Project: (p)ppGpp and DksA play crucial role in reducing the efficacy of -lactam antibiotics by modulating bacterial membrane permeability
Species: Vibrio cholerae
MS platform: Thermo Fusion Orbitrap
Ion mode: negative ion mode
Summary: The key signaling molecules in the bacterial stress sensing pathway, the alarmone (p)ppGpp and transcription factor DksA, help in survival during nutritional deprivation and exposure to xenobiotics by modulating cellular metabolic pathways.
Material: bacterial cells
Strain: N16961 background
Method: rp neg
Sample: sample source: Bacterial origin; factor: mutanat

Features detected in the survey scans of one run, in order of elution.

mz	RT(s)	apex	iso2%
265.011	467	6.5e3	-
245.984	467	6.0e3	-
118.992	467	5.9e3	-
515.906	467	4.2e3	-
217.952	467	4.0e3	-
525.867	467	3.9e3	-
489.303	469	2.1e4	-
285.001	469	1.0e4	-
178.949	469	8.5e3	-
199.043	469	8.2e3	-
367.907	469	7.4e3	-
218.982	469	4.6e3	-
148.970	471	2.1e4	-
157.087	471	1.2e4	-
188.998	471	1.2e4	-
457.880	471	4.7e3	-
91.012	472	1.2e4	-
599.871	472	9.8e3	-
412.899	472	9.3e3	-
149.003	472	4.6e3	-
127.076	474	1.5e4	-
254.990	474	1.0e4	-
249.905	474	5.9e3	-
447.919	474	5.5e3	-
261.000	474	5.4e3	-
168.030	476	1.3e4	-
91.013	476	9.1e3	-
214.995	476	8.0e3	-
245.989	476	6.0e3	-
248.887	476	5.5e3	-
119.035	476	5.4e3	-
385.939	476	4.8e3	-
239.988	476	4.5e3	-
463.896	478	1.8e4	-
199.000	478	1.4e4	-
317.007	478	1.1e4	-
191.014	478	8.3e3	-
222.984	478	5.1e3	-
402.985	478	4.6e3	-
339.878	478	4.6e3	-
269.103	480	2.1e4	-
418.916	480	1.4e4	-
304.914	480	9.4e3	-
530.867	480	8.1e3	-
344.912	480	7.6e3	-
155.071	480	6.5e3	-
544.862	480	5.3e3	-
211.000	481	2.7e4	-
175.969	481	1.8e4	-
91.014	481	1.5e4	-
159.979	481	1.4e4	-
257.006	481	8.5e3	-
224.999	481	8.2e3	-
242.990	481	8.0e3	-
331.022	481	8.0e3	-
595.860	481	7.4e3	-
146.987	481	6.2e3	-
171.103	481	6.1e3	-
236.999	481	6.1e3	-
372.994	481	6.0e3	-
267.010	481	5.4e3	-
176.960	481	4.9e3	-
223.020	483	1.9e4	-
193.009	483	9.2e3	-
151.040	483	7.1e3	-
401.853	483	5.5e3	-
126.881	483	4.3e3	-
121.944	485	3.4e4	-
152.997	485	1.4e4	-
185.082	485	9.6e3	-
204.925	485	7.2e3	-
329.007	485	5.5e3	-
656.886	485	4.6e3	-
216.993	487	1.9e4	-
90.993	487	1.8e4	-
236.979	487	1.6e4	-
287.033	487	1.4e4	-
221.004	487	1.2e4	-
289.012	487	1.1e4	-
282.941	487	9.8e3	-
476.875	487	6.5e3	-
589.843	487	5.9e3	-
198.932	487	5.6e3	-
261.135	488	3.4e4	-
286.996	488	2.4e4	-
183.005	488	1.8e4	-
301.012	488	1.3e4	-
173.003	488	1.1e4	-
269.006	488	9.3e3	-
408.887	488	7.4e3	-
316.875	488	7.1e3	-
260.005	488	6.9e3	-
243.947	488	6.8e3	-
297.135	490	1.5e4	-
154.992	490	1.0e4	-
432.866	490	6.5e3	-
187.934	490	5.8e3	-
149.024	490	5.1e3	-
128.950	490	4.7e3	-
203.014	490	4.1e3	-
